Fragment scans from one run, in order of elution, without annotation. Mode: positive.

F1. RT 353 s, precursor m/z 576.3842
+++, > 25 %: [576.384]
++, 5–25 %: [281.247, 277.213, 295.227, 299.259, 265.249, 573.413, 109.096, 249.220, 99.075]

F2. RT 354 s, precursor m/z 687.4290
+++, > 25 %: [315.034, 297.025, 684.454, 684.949, 685.458, 427.159, 371.094, 613.358]
++, 5–25 %: [298.025, 483.226]

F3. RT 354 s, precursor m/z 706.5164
+++, > 25 %: [117.088, 175.132, 233.174, 702.957, 204.153, 108.082, 137.103, 166.127, 291.215, 157.120]

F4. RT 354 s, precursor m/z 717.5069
+++, > 25 %: [215.143, 117.087, 715.521, 244.165, 717.503, 175.131, 186.123, 273.189, 99.076, 447.291]

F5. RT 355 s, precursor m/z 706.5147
+++, > 25 %: [233.174, 175.132, 117.088, 137.104, 108.082, 204.154, 166.126, 115.073, 291.215, 262.197]

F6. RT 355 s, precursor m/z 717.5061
+++, > 25 %: [117.087, 244.165, 215.145, 157.101, 186.122, 175.132, 447.295, 715.527, 505.337, 233.176]

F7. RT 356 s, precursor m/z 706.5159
+++, > 25 %: [175.131, 117.087, 108.082, 233.175, 137.104, 204.152, 166.125, 291.216, 115.071, 157.120]

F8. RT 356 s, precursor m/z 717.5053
+++, > 25 %: [186.123, 244.165, 117.088, 215.145, 175.130, 273.186, 505.338, 447.296, 157.101, 302.210]

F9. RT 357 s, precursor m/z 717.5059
+++, > 25 %: [186.123, 215.144, 117.087, 273.188, 244.166, 175.131, 447.293, 302.209, 157.101, 233.174]

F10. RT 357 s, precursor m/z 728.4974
+++, > 25 %: [728.497]
++, 5–25 %: [725.428, 725.538, 186.123, 117.088]
+, ≤ 5 %: [215.146, 175.131, 724.974, 726.521, 726.417]

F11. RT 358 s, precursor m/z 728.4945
+++, > 25 %: [728.496]
++, 5–25 %: [117.086, 725.421, 175.132, 233.175, 726.422, 725.546]
+, ≤ 5 %: [726.514, 726.013, 186.126]

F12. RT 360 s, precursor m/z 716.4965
+++, > 25 %: [713.476, 117.088, 215.143, 713.978, 115.073, 185.115, 244.165, 186.122, 157.101, 713.540]

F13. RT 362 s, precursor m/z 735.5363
+++, > 25 %: [733.542, 117.088, 175.131, 233.172]
++, 5–25 %: [732.508, 204.153, 137.104, 291.217, 735.542, 262.197]

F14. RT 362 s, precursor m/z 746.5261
+++, > 25 %: [175.130, 117.085, 215.146, 186.122, 731.507, 744.838, 621.416, 273.187, 233.174, 744.521]

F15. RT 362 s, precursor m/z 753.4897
+++, > 25 %: [753.489]
++, 5–25 %: [445.315, 751.529]
+, ≤ 5 %: [750.507, 175.130, 401.287, 367.113, 489.340, 157.119, 323.084]

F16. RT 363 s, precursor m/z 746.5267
+++, > 25 %: [186.123, 244.166, 117.087, 215.143, 744.843, 273.185, 447.292, 99.075, 302.206, 563.380]

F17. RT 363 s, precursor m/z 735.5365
+++, > 25 %: [175.132, 117.087, 233.174, 108.081, 204.152, 137.104, 166.127, 262.196, 157.120, 99.076]

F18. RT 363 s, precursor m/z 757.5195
+++, > 25 %: [757.517, 754.492]
++, 5–25 %: [753.490, 755.550, 755.499]
+, ≤ 5 %: [457.311, 753.555, 755.047, 445.312, 525.277]

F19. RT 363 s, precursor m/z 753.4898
+++, > 25 %: [753.488]
++, 5–25 %: [751.519, 401.285, 445.315]
+, ≤ 5 %: [457.311, 367.115, 115.073, 175.130, 323.086, 750.530]

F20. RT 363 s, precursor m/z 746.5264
+++, > 25 %: [186.122, 117.088, 273.186, 244.166, 215.143, 175.130, 157.101, 389.253, 302.209, 233.174]

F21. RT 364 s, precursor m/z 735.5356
+++, > 25 %: [175.131, 233.174, 204.154, 117.088, 137.104, 262.196, 291.216, 108.082, 166.126, 99.076]

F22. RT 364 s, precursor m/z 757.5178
+++, > 25 %: [757.518]
++, 5–25 %: [754.492, 753.488, 755.553, 755.499]
+, ≤ 5 %: [445.314, 755.041, 401.288, 186.123, 215.144]

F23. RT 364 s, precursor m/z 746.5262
+++, > 25 %: [186.123, 244.164, 215.144, 117.087, 273.187, 175.131, 233.174, 447.294, 302.207, 389.252]

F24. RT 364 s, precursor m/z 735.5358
+++, > 25 %: [175.131, 233.174, 117.087, 137.104, 166.126, 108.082, 204.153, 262.196, 115.072, 291.217]

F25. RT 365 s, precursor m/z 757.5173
+++, > 25 %: [757.518]
++, 5–25 %: [754.492, 753.491, 755.558, 755.497]
+, ≤ 5 %: [457.314, 755.038, 445.312, 186.125, 244.162]

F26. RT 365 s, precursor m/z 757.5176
+++, > 25 %: [757.518]
++, 5–25 %: [754.492, 753.486, 755.560, 755.496]
+, ≤ 5 %: [337.102, 457.312, 445.312, 401.285, 755.043]

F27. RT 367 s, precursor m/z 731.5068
+++, > 25 %: [175.131, 117.087, 731.508, 233.174, 137.104, 108.083, 204.152, 166.127, 157.120, 115.071]

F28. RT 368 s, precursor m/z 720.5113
+++, > 25 %: [117.088, 175.131, 233.174, 108.082, 137.104, 99.076, 115.071, 717.543, 291.218, 166.127]

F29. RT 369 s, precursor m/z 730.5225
+++, > 25 %: [117.088, 108.081, 175.131, 166.126, 137.105, 233.172, 200.120, 157.121, 99.077, 505.336]

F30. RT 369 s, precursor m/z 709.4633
+++, > 25 %: [709.464]
++, 5–25 %: [707.494, 401.289]
+, ≤ 5 %: [365.138, 445.316, 706.495, 323.084, 706.535, 357.262, 413.287]

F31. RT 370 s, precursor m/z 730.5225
+++, > 25 %: [117.088, 137.104, 175.129, 166.125, 108.083, 233.173, 157.118, 99.076, 244.166, 215.147]

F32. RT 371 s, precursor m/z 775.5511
+++, > 25 %: [186.124, 175.129, 244.162, 505.333, 117.088, 233.175, 215.144, 773.575, 302.204, 389.250]

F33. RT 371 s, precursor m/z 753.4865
+++, > 25 %: [753.490]
++, 5–25 %: [337.106, 751.564]
+, ≤ 5 %: [445.314, 175.131, 117.087, 323.087, 401.285, 749.525, 750.516]

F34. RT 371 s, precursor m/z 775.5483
+++, > 25 %: [244.164, 186.123, 215.145, 273.188, 117.088, 447.293, 175.131, 302.208, 389.253, 679.463]

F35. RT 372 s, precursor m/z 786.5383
+++, > 25 %: [786.537]
++, 5–25 %: [783.592, 784.593, 784.065]
+, ≤ 5 %: [365.137, 784.534, 782.563, 588.533, 215.144, 366.143]

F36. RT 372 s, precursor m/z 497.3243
+++, > 25 %: [497.326]
++, 5–25 %: [495.399]
+, ≤ 5 %: [477.438, 193.121, 121.100, 133.074, 246.187, 381.267, 398.378, 478.399]

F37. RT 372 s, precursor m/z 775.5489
+++, > 25 %: [186.123, 244.164, 215.143, 117.087, 273.188, 447.295, 175.129, 775.539, 563.376, 302.208]

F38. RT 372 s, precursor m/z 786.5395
+++, > 25 %: [786.539]
++, 5–25 %: [783.596, 365.137, 784.567, 784.595]
+, ≤ 5 %: [784.059, 186.123, 447.292, 215.145, 366.144]

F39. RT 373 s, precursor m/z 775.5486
+++, > 25 %: [186.124, 215.145, 117.087, 244.165, 273.184, 175.130, 389.253, 563.373, 447.290, 505.337]

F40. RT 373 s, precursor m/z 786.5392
+++, > 25 %: [786.538]
++, 5–25 %: [783.592, 784.564, 784.598]
+, ≤ 5 %: [784.064, 365.135, 186.120, 782.573, 175.130, 563.379]

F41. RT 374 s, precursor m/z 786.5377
+++, > 25 %: [786.539]
++, 5–25 %: [783.596, 784.568, 784.061]
+, ≤ 5 %: [365.136, 244.168, 273.187, 117.089, 186.123, 621.430]

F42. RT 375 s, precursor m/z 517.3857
+++, > 25 %: [517.387, 233.113]
++, 5–25 %: [515.392, 234.123, 215.146, 515.342]
+, ≤ 5 %: [175.126, 235.132, 137.108, 157.099]

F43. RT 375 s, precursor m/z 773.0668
+++, > 25 %: [186.123, 244.166, 273.188, 117.088, 771.515, 215.144, 505.334, 389.253, 175.132, 302.208]

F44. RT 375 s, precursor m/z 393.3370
+++, > 25 %: [393.339, 145.099, 281.210, 267.198, 149.130, 199.149, 391.333, 159.122, 391.202, 197.127]

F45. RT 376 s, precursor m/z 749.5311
+++, > 25 %: [117.086, 108.083, 175.129, 87.039, 731.499, 101.092, 233.175, 137.105, 115.070, 747.512]

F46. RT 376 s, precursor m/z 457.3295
+++, > 25 %: [457.329]
+, ≤ 5 %: [203.178, 455.340, 454.380, 171.139, 454.407, 441.375, 399.358, 297.229, 442.362]

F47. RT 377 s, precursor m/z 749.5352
+++, > 25 %: [117.088, 175.132, 166.125, 87.040, 731.510, 233.172, 401.286, 445.315, 747.502, 745.842]

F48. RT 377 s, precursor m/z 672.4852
+++, > 25 %: [425.377, 137.105, 117.086, 175.130, 108.082, 669.523, 233.172, 447.297, 166.125, 411.361]

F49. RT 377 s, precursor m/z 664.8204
+++, > 25 %: [175.129, 117.087, 108.082, 137.104, 233.173, 87.040, 357.260]
++, 5–25 %: [662.467, 115.070, 349.257]

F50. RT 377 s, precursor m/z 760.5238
+++, > 25 %: [175.131, 233.174, 108.082, 117.087, 204.150, 291.215, 262.196, 166.126, 87.040, 137.103]

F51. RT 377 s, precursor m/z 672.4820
+++, > 25 %: [115.072, 137.104, 108.082, 117.087, 411.362, 99.076, 233.174, 425.382, 166.123, 175.130]

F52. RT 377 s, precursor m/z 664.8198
+++, > 25 %: [117.087, 108.082, 233.174, 175.131, 166.128, 137.104, 157.120, 357.260, 99.075]
++, 5–25 %: [115.071]

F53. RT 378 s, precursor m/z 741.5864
+++, > 25 %: [741.584, 739.569]
++, 5–25 %: [117.088, 409.265, 738.572, 409.770, 438.292, 99.077, 247.830, 157.123]

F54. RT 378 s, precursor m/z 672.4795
+++, > 25 %: [117.088, 108.081, 175.133, 166.126, 137.103, 233.176, 411.362, 195.803, 115.072, 669.525]

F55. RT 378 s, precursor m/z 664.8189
+++, > 25 %: [117.088, 175.132, 108.081, 233.172, 166.125]
++, 5–25 %: [137.104, 349.262, 87.039, 407.300, 115.073]

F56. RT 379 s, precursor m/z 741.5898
+++, > 25 %: [741.584, 739.567]
++, 5–25 %: [467.307, 380.242, 738.548, 273.185, 175.131, 496.328, 157.122, 117.087]

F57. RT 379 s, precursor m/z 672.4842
+++, > 25 %: [411.363, 166.126, 117.087, 108.082, 175.131, 215.146, 505.329, 115.072, 137.104, 233.173]

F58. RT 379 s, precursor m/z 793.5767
+++, > 25 %: [175.131, 233.173, 117.087, 775.534, 108.083, 291.214, 137.106, 115.072]
++, 5–25 %: [791.549, 166.127]

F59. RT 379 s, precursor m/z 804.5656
+++, > 25 %: [273.187, 186.122, 115.071, 175.131, 302.206, 505.340, 117.087, 804.575, 233.177, 447.297]

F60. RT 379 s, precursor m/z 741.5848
+++, > 25 %: [741.586, 739.567]
++, 5–25 %: [175.131, 409.270, 738.549, 233.177, 496.334, 738.582, 166.125]
+, ≤ 5 %: [525.855]

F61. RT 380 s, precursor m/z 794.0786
+++, > 25 %: [175.131, 233.174, 204.152, 117.088, 262.195, 291.216, 108.082, 137.104, 115.071, 349.259]

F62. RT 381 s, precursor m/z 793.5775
+++, > 25 %: [233.175, 175.131, 117.087, 204.154, 262.195, 291.216, 137.104, 108.082, 101.091, 115.072]

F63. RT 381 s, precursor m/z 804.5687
+++, > 25 %: [117.088, 215.144, 244.165, 175.130, 505.335, 273.187, 233.174, 447.293, 563.375, 302.206]

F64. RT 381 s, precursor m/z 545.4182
+++, > 25 %: [545.416, 261.148]
++, 5–25 %: [262.150, 117.086, 543.449, 161.132]
+, ≤ 5 %: [277.214, 289.198, 235.126, 112.118]

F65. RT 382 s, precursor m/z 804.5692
+++, > 25 %: [186.122, 273.186, 244.165, 215.145, 117.088, 302.208, 175.132, 331.228, 447.294, 621.420]

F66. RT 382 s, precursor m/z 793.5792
+++, > 25 %: [175.132, 233.174, 117.088, 204.153, 137.104, 108.083, 115.072, 262.195, 291.216, 157.120]

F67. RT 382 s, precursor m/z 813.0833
+++, > 25 %: [811.530, 813.090, 809.599, 735.520, 273.188, 117.086, 175.129, 157.104, 186.123, 505.340]

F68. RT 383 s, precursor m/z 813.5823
+++, > 25 %: [813.589, 811.625, 811.534, 812.068, 505.336, 621.421, 810.616, 117.086, 331.231, 175.132]

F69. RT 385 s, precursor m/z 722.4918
+++, > 25 %: [663.454, 664.456, 607.390, 551.329]
++, 5–25 %: [117.088, 175.131, 495.267, 608.396, 233.173, 552.329]

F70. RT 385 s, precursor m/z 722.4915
+++, > 25 %: [663.454, 664.457, 607.392, 551.330]
++, 5–25 %: [495.264, 608.394, 117.087, 175.131, 439.203, 665.459]

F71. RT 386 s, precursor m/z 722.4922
+++, > 25 %: [663.454, 664.457, 607.391]
++, 5–25 %: [551.328, 117.087, 608.395, 495.266, 175.132, 665.460, 233.174]

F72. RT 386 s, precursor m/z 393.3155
+++, > 25 %: [393.315]
++, 5–25 %: [145.100, 159.115, 173.131, 157.102, 147.114, 268.179, 133.097, 162.136, 185.137]

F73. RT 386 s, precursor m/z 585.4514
+++, > 25 %: [411.362, 583.452, 412.365]
+, ≤ 5 %: [397.344, 413.374]

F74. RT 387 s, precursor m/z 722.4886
+++, > 25 %: [663.453, 664.458, 607.394, 551.330]
++, 5–25 %: [117.088, 495.267, 608.394, 175.132, 108.082, 552.332]

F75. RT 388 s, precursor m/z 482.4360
+++, > 25 %: [482.439]
++, 5–25 %: [480.402, 346.307, 196.171, 207.214, 117.091, 163.152, 479.406, 264.235, 100.111]

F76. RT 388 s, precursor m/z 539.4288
+++, > 25 %: [539.431]
+, ≤ 5 %: [282.277, 537.535, 108.082, 87.039, 537.443, 299.297, 123.110, 117.087, 537.381]

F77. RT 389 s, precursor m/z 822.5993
+++, > 25 %: [117.087, 175.130, 233.174, 819.555, 291.217, 108.082, 820.565, 101.091, 173.150, 204.153]

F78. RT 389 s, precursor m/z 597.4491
+++, > 25 %: [411.362]
++, 5–25 %: [412.364, 413.381, 187.038, 397.345, 415.250, 327.192, 317.171, 459.276, 133.081]

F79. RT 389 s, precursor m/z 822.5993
+++, > 25 %: [233.175, 175.131, 117.088, 291.217, 204.151, 819.561, 262.195, 101.092, 108.081, 115.072]

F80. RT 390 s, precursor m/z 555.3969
+++, > 25 %: [553.427, 552.634, 262.254, 117.089, 187.035, 108.085, 273.239, 133.084, 534.490, 552.444]

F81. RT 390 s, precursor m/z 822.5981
+++, > 25 %: [175.131, 233.175, 117.087, 137.105, 291.216, 204.153, 166.125, 108.082, 115.072, 262.196]

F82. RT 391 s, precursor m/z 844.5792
+++, > 25 %: [844.582, 841.542]
++, 5–25 %: [842.549, 842.099, 117.086, 499.340]
+, ≤ 5 %: [365.135, 445.311, 233.176, 489.356]

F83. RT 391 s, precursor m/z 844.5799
+++, > 25 %: [844.580, 841.541]
++, 5–25 %: [842.545, 842.604, 842.104]
+, ≤ 5 %: [117.091, 186.123, 795.545, 401.293, 157.121]

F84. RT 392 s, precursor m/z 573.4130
+++, > 25 %: [573.413]
+, ≤ 5 %: [345.205, 199.170, 570.385, 571.382, 570.718, 175.129, 571.051, 108.081, 570.446]

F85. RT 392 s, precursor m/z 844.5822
+++, > 25 %: [844.579]
++, 5–25 %: [841.541, 842.547, 842.599, 842.098]
+, ≤ 5 %: [841.641, 679.455, 842.471, 117.088, 621.413]

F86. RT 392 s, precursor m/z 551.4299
+++, > 25 %: [269.246, 91.050, 117.087, 270.249]
++, 5–25 %: [115.073, 108.082, 175.131, 166.125, 99.076, 87.039]

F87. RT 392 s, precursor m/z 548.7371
+++, > 25 %: [269.246, 91.049, 117.087, 175.133]
++, 5–25 %: [108.082, 115.072, 87.039, 270.252, 99.076, 137.105]

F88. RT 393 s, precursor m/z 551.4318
+++, > 25 %: [269.248, 91.049, 117.086]
++, 5–25 %: [108.083, 115.071, 270.250, 175.132, 166.127, 87.038, 99.075]

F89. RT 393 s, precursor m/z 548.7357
+++, > 25 %: [269.248, 91.050, 117.086, 108.082, 115.071]
++, 5–25 %: [175.130, 233.174, 166.126, 99.074, 270.251]

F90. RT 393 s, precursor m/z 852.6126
+++, > 25 %: [175.132, 233.175, 117.089, 291.216, 108.082, 283.262, 262.199, 166.126, 195.147, 307.265]

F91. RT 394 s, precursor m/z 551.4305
+++, > 25 %: [269.245, 91.049, 117.088, 175.131, 108.083, 115.071, 137.104]
++, 5–25 %: [233.174, 99.076, 270.252]

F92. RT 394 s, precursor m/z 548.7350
+++, > 25 %: [108.082, 269.248, 117.088, 175.133, 91.050, 115.072, 137.103, 99.076, 157.122]
++, 5–25 %: [262.251]

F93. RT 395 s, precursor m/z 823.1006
+++, > 25 %: [233.174, 175.131, 117.087, 204.153, 291.217, 262.195, 108.082, 166.126, 137.104, 157.121]

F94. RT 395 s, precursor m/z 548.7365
+++, > 25 %: [117.088, 175.132, 108.081, 137.105]
++, 5–25 %: [233.174, 166.126, 87.039, 262.253, 269.248, 204.154]

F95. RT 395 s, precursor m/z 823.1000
+++, > 25 %: [175.131, 233.174, 117.087, 262.196, 291.217, 204.153, 137.104, 108.082, 166.126, 115.072]

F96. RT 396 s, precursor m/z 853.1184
+++, > 25 %: [175.132, 307.263, 233.175, 291.215, 117.089, 204.154, 349.256, 320.238, 137.103, 425.305]

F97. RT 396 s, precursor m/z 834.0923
+++, > 25 %: [273.187, 186.123, 215.145, 244.166, 175.132, 302.209, 447.295, 117.087, 505.335, 621.416]

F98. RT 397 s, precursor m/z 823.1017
+++, > 25 %: [233.173, 175.131, 117.087, 166.126, 262.197, 204.152, 115.072, 137.104, 291.216, 108.082]

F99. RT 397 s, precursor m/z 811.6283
+++, > 25 %: [811.625]
++, 5–25 %: [809.615, 307.259, 175.131]
+, ≤ 5 %: [233.175, 283.262, 809.687, 117.083, 166.127, 186.120]

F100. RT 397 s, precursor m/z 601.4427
+++, > 25 %: [411.361, 599.425, 598.480, 601.442, 317.172]
++, 5–25 %: [412.371, 231.064, 318.181, 413.380, 187.039]

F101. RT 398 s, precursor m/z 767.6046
+++, > 25 %: [767.602]
++, 5–25 %: [765.584, 764.860, 307.266, 764.528, 283.262, 764.197, 117.088]
+, ≤ 5 %: [765.193, 175.132]

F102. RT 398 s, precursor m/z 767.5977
+++, > 25 %: [767.599]
++, 5–25 %: [765.586, 764.519, 764.187, 307.263, 764.858, 283.263, 765.517]
+, ≤ 5 %: [117.088, 137.104]

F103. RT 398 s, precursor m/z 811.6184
+++, > 25 %: [811.628]
++, 5–25 %: [809.617, 307.263, 233.175, 117.087]
+, ≤ 5 %: [175.129, 308.267, 166.125, 283.264, 227.200]

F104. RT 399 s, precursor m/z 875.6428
+++, > 25 %: [875.644, 873.600, 874.102]
++, 5–25 %: [873.098, 872.608, 871.625, 227.201, 175.133, 309.281]
+, ≤ 5 %: [872.131]

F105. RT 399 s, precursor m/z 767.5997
+++, > 25 %: [767.601]
++, 5–25 %: [765.582, 307.263, 764.526, 764.188]
+, ≤ 5 %: [764.865, 108.080, 117.089, 137.101, 302.209]

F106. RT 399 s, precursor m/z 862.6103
+++, > 25 %: [117.088, 858.567, 233.177, 273.184, 621.419, 445.277, 185.114, 307.262, 505.339, 186.126]

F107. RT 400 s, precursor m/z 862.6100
+++, > 25 %: [117.089, 302.206, 273.186, 115.071, 175.133, 737.502, 621.416, 859.092, 233.174, 186.122]

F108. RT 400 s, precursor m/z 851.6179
+++, > 25 %: [233.174, 117.088, 175.132, 108.082, 262.195, 204.154, 166.128, 307.264, 227.202, 87.038]

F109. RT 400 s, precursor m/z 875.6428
+++, > 25 %: [874.103, 873.600, 875.639, 872.594, 873.095]
++, 5–25 %: [871.657]
+, ≤ 5 %: [227.201, 819.563, 873.310]

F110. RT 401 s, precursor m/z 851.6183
+++, > 25 %: [233.175, 175.132, 117.088, 291.216, 204.153, 262.196, 108.082, 166.126, 349.256, 115.073]

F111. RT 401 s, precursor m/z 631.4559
+++, > 25 %: [631.455]
+, ≤ 5 %: [403.239, 149.133, 404.255, 629.430, 629.476, 91.049, 281.246, 200.174, 197.984]

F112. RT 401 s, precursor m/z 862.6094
+++, > 25 %: [117.088, 175.131, 233.174, 302.209, 273.188, 244.164, 621.421, 859.588, 115.073, 215.145]

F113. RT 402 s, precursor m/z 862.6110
+++, > 25 %: [244.166, 215.145, 175.132, 117.087, 302.209, 233.175, 273.186, 186.123, 101.093, 859.079]

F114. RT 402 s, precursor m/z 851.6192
+++, > 25 %: [175.132, 233.175, 117.087, 291.216, 108.083, 204.154, 262.194, 137.104, 166.126, 115.071]

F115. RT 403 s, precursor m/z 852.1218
+++, > 25 %: [175.131, 233.174, 117.087, 137.106, 291.217, 108.082, 115.071, 166.125, 157.120, 99.076]

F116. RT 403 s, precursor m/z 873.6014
+++, > 25 %: [873.602]
++, 5–25 %: [871.126, 871.631]
+, ≤ 5 %: [563.374, 186.121, 870.639, 795.546, 302.208, 679.464, 227.201]

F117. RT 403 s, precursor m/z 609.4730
+++, > 25 %: [269.248, 91.050, 115.072, 423.366]
++, 5–25 %: [424.370, 117.087, 607.489, 131.081, 149.091, 270.253]

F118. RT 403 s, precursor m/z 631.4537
+++, > 25 %: [631.455]
+, ≤ 5 %: [403.245, 224.138, 611.513, 262.188, 629.488, 319.188, 277.846, 199.168, 165.090]

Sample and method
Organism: Homo sapiens
Instrument: maXis
This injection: material: skin; clinical group: healthy
Project: DrugMetabolism
Keywords: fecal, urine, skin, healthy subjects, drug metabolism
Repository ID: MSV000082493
